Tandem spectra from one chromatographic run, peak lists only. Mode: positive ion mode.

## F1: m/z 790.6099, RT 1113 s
184.0684:436 262.2984:112 605.6752:218 610.6910:173 628.6885:111 649.5724:999 732.5629:576

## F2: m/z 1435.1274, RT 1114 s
702.8807:65 703.6252:501 732.5760:812 746.6077:102 915.5665:999

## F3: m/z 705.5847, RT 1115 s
184.0743:999 185.0779:278 186.0787:117

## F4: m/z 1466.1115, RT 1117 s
731.9681:50 732.6780:671 733.6057:999 734.5653:533 746.5850:94 747.6140:149 748.6239:79 916.6866:49 1407.1238:52

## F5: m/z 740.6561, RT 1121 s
184.0741:999 185.0777:236 186.0785:104

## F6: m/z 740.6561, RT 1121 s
184.0258:999 185.0137:314 186.0126:123 599.5620:49 722.6838:182

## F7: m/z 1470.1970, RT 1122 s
732.6394:899 738.6673:711 746.6722:106 914.8507:138 915.7145:999

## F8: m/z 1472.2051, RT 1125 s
721.7404:45 732.6160:478 733.6238:872 734.6381:407 738.6656:476 739.7336:605 740.7617:347 746.6090:59 747.6580:86 748.6008:49 915.6825:508 916.7377:999 917.7053:674 1413.3126:65

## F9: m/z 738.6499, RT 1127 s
184.1093:999 185.1254:151 721.7640:140

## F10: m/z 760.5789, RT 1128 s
184.0742:999 185.0778:221 186.0785:76 577.5656:186 701.5582:99

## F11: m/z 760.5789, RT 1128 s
184.0786:670 185.0539:147 186.0837:42 577.6807:49 700.8957:85 701.6257:999

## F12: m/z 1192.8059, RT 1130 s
259.2438:184 897.8163:560 899.8077:216 989.6625:474 1006.8267:585 1007.6721:961 1045.7595:848 1063.0734:999 1063.8501:644 1101.7365:696 1117.4512:214 1118.9821:849 1119.8151:937 1157.8311:230

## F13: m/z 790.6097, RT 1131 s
184.0956:95 605.6596:129 649.5762:999 731.6714:48 732.6996:152

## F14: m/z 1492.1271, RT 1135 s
732.5481:641 733.5807:898 734.5515:457 746.6160:89 747.6758:112 748.6372:64 758.6304:636 759.6071:999 760.5863:564 772.5267:102 773.5796:123 774.7389:69 942.7369:68 1433.1853:93

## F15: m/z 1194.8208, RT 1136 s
563.3243:260 619.4139:309 675.4849:546 727.8914:176 729.2493:775 731.5258:740 784.5920:641 785.4442:590 787.4872:157 839.8752:199 841.2406:999 843.5484:129 896.9687:582 899.6938:143

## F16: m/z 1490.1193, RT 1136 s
732.5692:999 746.5769:106 757.9790:81 758.6001:959 772.6147:167 915.6267:45 941.6788:48 1431.1052:47

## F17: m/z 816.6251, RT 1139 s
184.1167:113 478.3592:55 630.8126:80 631.6267:999 674.6765:52 675.6860:237 756.5441:192 757.5779:191 758.6218:958 773.7016:84

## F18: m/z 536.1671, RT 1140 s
91.0578:53 149.0456:376 167.0563:227 221.0855:69 223.0648:99 239.0964:66 281.0524:316 299.0633:999 341.0193:41 344.9781:208 359.0301:161 415.0387:347

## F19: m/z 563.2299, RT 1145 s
148.9947:180 159.0794:268 161.0453:85 171.0864:132 189.1027:126 201.1109:223 213.0898:192 219.0306:76 231.0824:353 249.1168:397 379.2002:191 397.2574:352 415.2465:174 457.2589:999

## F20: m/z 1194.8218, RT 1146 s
563.2918:241 619.3173:269 675.4038:505 729.1498:799 731.4476:685 785.1207:999 787.4925:139 839.4852:82 840.2888:231 841.2366:783 843.5494:117 895.6794:94 897.2051:519 899.6747:139

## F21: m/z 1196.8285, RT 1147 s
676.3912:592 729.2295:680 730.2487:963 731.3969:797 732.4559:842 733.4132:442 785.4523:999 786.4100:981 787.3319:620 841.5322:883 842.4555:964 843.4414:593 897.1606:361 898.5379:431

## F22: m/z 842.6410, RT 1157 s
146.9826:92 184.0742:999 455.2679:45 657.5814:110 659.5043:113 760.4974:121

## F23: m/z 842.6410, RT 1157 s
657.6600:163 659.4218:47 701.6555:61 760.6182:52 782.6398:64 783.6786:123 784.6029:999

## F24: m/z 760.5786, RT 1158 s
184.0324:999 185.0132:229 186.0095:70

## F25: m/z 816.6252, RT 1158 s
631.6158:999 675.5600:142 756.5409:71 757.5519:68 758.6027:199

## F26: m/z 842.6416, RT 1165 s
93.0704:51 95.0864:45 119.0861:47 146.9825:480 184.0740:305 237.9805:44 478.3340:41 513.2406:53 637.5210:234 657.5832:69 659.5041:999 701.5477:93 760.4910:185 783.4955:128

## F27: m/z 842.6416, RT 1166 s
656.8187:40 657.6169:239 659.5492:159 701.5296:291 760.5205:111 782.6624:117 783.5466:999 784.5734:360

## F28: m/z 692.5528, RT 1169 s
184.0744:999 185.0780:264 186.0789:123 692.5562:100

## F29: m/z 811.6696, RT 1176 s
184.0568:320 185.1407:81 208.0375:40 528.3096:50 626.5113:44 714.6437:82 753.5565:999 794.5931:80

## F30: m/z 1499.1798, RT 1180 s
746.5173:999 752.7741:94 753.6166:955 760.5746:161 767.6396:124 929.7319:43 936.6769:42 1440.2161:64

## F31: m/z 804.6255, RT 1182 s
184.0352:123 605.5289:426 619.5488:699 663.5854:455 745.6019:93 746.6812:999

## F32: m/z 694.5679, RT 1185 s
184.0741:999 185.0777:301 186.0783:133

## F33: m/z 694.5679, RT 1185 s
184.0701:999 185.0691:301 186.0761:150

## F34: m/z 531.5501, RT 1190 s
259.3138:114 271.3137:999 289.3241:160

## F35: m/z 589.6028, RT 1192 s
131.0137:59 251.2852:74 265.2676:66 307.2745:128 379.2629:62 405.4447:98 469.4264:67 487.2862:71 495.6818:52 520.3281:64 531.5876:999 553.5120:65 571.7422:149 572.5007:58

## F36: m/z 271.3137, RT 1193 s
67.0870:112 96.0290:262 107.1063:197 109.0255:338 121.1007:884 135.0513:999 149.0912:408 175.1950:154 187.1327:113 228.2748:414

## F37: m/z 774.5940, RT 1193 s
184.0580:999 185.0574:204 186.0593:69 385.3080:298 390.3167:667 756.6151:145

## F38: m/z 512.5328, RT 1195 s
242.2490:50 258.3073:106 270.3076:999 271.3138:97 288.3183:268 289.3240:144 512.5351:257

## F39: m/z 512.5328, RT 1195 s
242.2862:140 269.2981:95 270.3260:830 271.2994:999 288.3374:250 289.2999:852 482.5358:100 493.5857:61 494.5533:595 495.5503:791

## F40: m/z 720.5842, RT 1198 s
184.0742:999 185.0778:258 186.0786:101

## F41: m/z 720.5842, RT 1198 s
184.0528:999 185.0616:294 186.0533:108

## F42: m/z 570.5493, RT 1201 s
121.1364:60 135.1177:105 137.1289:41 149.1608:70 151.1709:53 207.1544:45 225.1666:516 254.2914:266 271.3223:57 272.2846:999 328.3475:116 496.5528:124

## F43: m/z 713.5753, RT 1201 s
369.3503:63 399.3593:65 570.5477:105 571.5560:147 572.5564:999

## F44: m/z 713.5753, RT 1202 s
570.6877:111 571.6811:143 572.6498:999

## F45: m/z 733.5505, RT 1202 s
120.9667:566 145.9985:56 164.0092:999 184.0743:132 401.2082:40 448.2837:85 570.5504:870 592.5323:779 690.5099:192 733.5520:46

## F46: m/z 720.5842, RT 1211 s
184.0743:999 185.0779:264 186.0789:110

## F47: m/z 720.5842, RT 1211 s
184.0333:999 185.0456:260 186.0252:113

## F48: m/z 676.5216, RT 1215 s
95.0858:51 97.1018:41 266.2856:63 267.2889:85 311.2596:633 312.2630:999 313.2659:537 364.2657:68 365.2658:114 366.2673:78 535.5109:107

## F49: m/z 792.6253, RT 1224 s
184.1237:243 607.6475:279 651.6169:999 732.3840:53 733.5695:143 734.6518:514 774.6327:88

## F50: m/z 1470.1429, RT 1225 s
734.6380:658 735.6646:999 736.6676:545 748.6526:92 749.6620:159 750.6529:80 918.7133:73 1411.0811:62

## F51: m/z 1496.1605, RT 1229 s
734.5963:656 735.5974:999 736.5906:405 748.5702:111 749.6232:132 750.5961:68 760.5999:671 761.6264:996 762.6212:529 774.5897:87 775.6056:141 776.6371:81 944.7178:61 1437.2498:104

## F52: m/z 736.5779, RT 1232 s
184.0741:999 185.0778:259 186.0784:118

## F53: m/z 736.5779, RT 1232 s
184.0793:999 185.0680:256 186.0726:133

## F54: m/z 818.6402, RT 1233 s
184.0406:999 480.4440:48 578.4112:101 677.5638:98 760.5879:584

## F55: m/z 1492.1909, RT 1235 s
731.5731:623 732.6268:505 745.7039:41 760.5585:981 761.6096:740 774.6032:95 775.6129:85 943.5977:974 944.6647:999 1433.2502:41

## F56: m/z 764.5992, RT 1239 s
184.0744:999 185.0780:421 186.0788:461 187.0822:100

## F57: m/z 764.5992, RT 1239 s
184.0015:999 185.0253:390 186.0332:383 187.0392:112

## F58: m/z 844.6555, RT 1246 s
184.0750:168 659.5959:875 703.6301:47 785.7653:70 786.6248:999

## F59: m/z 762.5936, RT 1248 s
184.0703:999 185.0967:254 186.1932:97 378.3283:192 385.3133:92

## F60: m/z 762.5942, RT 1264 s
184.0159:999 185.0261:251 186.0398:92 506.2936:100 719.5353:55

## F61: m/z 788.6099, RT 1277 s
184.0743:999 185.0778:201 186.0787:62

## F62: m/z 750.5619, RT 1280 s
184.0744:999 185.0780:232 186.0788:95

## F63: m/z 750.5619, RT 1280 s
184.0405:999 185.1219:283 186.1897:56 359.3018:69 364.3558:60 392.3469:74 625.6141:86 626.6352:190 663.5781:136 706.5168:230 707.5662:138

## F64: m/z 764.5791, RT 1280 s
378.2876:999 387.3167:529 404.3280:135 746.5546:149

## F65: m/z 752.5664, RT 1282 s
363.2993:326 364.3231:327 389.3049:184 390.3107:999 611.5773:564 734.5933:191

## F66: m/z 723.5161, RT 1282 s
120.9670:280 133.0864:81 146.9825:669 184.0742:613 185.0782:278 186.0793:317 265.2550:82 551.3235:74 577.5231:271 599.5012:458 603.5388:999 608.3999:102 625.5194:981 680.4745:108

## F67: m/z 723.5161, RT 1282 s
184.0322:143 186.1257:43 599.5635:694 603.4982:142 608.4814:72 625.6085:999 663.3187:64 664.4914:675 679.5449:59 680.5770:45 706.0601:60 706.7020:140

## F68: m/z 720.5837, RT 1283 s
184.0495:999 185.0566:210 186.0924:109 479.4050:40 579.6583:45

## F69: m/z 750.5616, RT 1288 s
184.0686:999 185.0410:308 186.1618:122 364.3608:168 387.3068:74 390.3918:134 392.3461:210 462.4305:132 609.8542:70 626.5557:199 630.7990:71 652.5807:109 663.6110:216 707.2005:210

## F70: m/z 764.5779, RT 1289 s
102.1282:195 146.9831:44 184.0743:999 185.0782:159 186.0778:61 359.2586:63 387.2915:264

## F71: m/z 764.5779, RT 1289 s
183.9978:478 185.1075:60 186.1260:76 359.3207:203 378.3491:999 387.2718:562 392.2653:108 404.3440:197 406.2523:606 623.5040:63 640.0126:73 640.6625:241 663.4721:68 746.5951:327

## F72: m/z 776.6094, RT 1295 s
184.0743:999 185.0779:216 186.0787:72 385.2756:112

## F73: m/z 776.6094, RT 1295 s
184.0591:666 185.0575:134 385.3235:387 392.3174:999 732.5786:55 758.6055:186

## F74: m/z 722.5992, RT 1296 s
184.0742:999 185.0778:256 186.0786:109

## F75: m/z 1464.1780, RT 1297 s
720.6262:999 734.6843:94 744.5968:670 758.6604:121 903.7352:51 927.8267:66

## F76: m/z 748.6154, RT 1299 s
184.1143:999 185.1033:220 186.0995:81 386.3488:47 607.7120:74 705.5750:622

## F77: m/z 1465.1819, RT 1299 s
719.6943:49 720.6154:999 721.5675:129 722.6832:71 734.6469:142 744.6520:68 745.7664:167 746.6255:995 760.6365:166 903.6154:78 929.6965:96 1407.3362:44

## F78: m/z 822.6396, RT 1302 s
183.9885:999 639.5267:151 763.5065:712

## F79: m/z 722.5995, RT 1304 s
184.0741:999 185.0777:266 186.0786:115

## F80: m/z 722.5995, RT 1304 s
184.0665:999 185.0789:305 186.0898:142 705.5819:57

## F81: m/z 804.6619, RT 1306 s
184.0898:114 386.4628:119 390.3207:264 415.4717:291 418.4607:172 419.3861:375 420.4587:169 605.6451:248 619.5992:484 663.6604:999 745.6443:715 746.7099:229 761.5972:831 786.7555:128

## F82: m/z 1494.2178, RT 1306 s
746.6438:595 747.6765:999 748.6780:450 760.6458:91 761.7142:149 762.7203:94 929.8025:43 930.7518:94 931.7836:49 1435.3339:61

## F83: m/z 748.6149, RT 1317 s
184.0743:999 185.0780:255 186.0788:100

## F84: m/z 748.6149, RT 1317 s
184.0184:999 185.0075:300 186.0995:113

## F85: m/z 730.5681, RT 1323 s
184.0744:148 293.3072:79 339.2912:653 340.2945:999 341.2975:640 390.2813:81 391.2812:143 392.2838:90

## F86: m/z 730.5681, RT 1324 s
339.2831:178 340.2978:268 341.2830:154 390.2424:599 391.2766:999 392.2587:633 589.5052:154 712.5936:283

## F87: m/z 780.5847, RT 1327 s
387.2473:281 388.2844:495 389.2746:281 392.2677:718 393.2858:999 394.2927:547 639.5184:351 721.4974:619 737.5384:150 761.5562:59 762.5564:424

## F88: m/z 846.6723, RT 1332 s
184.0556:325 578.5451:61 661.6870:798 788.6400:999

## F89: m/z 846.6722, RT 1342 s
661.6787:999 705.6366:777 786.6272:79 787.6593:89 788.6980:603

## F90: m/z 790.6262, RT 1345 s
184.0964:999 185.0837:206 186.1017:57 790.6257:108

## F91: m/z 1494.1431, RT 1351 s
604.8394:46 605.7036:999 606.6913:800 607.6766:215 746.4380:250 747.4911:331 748.7570:399 760.8773:199 775.8179:181 1434.0599:272 1437.9528:74 1449.6469:206

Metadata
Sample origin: Homo sapiens
Instrument: LTQ Orbitrap Velos
Preparation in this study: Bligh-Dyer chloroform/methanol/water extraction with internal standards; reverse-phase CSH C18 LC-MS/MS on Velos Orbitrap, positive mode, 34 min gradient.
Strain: HEK293T
Material: cells
Treatment: viral protein NSP6 plasmid
Time: 48 h
Study: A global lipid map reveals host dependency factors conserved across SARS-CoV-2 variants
